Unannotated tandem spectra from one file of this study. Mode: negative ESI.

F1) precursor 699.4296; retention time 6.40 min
61.988 = 999, 341.219 = 18, 636.434 = 34, 699.429 = 283

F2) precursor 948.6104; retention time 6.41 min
183.012 = 18, 311.169 = 999, 948.611 = 123

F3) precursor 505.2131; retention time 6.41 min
436.142 = 32, 505.213 = 999

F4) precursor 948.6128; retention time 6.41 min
946.616 = 999, 948.612 = 603

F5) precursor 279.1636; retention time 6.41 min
96.960 = 252, 279.164 = 999

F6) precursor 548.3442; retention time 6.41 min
548.344 = 999

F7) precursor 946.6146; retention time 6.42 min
96.960 = 63, 309.174 = 999, 946.617 = 68

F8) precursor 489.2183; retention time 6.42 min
377.092 = 103, 489.218 = 999

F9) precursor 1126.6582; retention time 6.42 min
341.219 = 121, 377.093 = 241, 489.219 = 999, 636.435 = 528

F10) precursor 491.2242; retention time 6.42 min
309.174 = 10, 351.221 = 11, 489.218 = 999, 491.224 = 68

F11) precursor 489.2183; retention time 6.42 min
489.218 = 999

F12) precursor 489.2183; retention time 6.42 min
377.093 = 102, 489.218 = 999
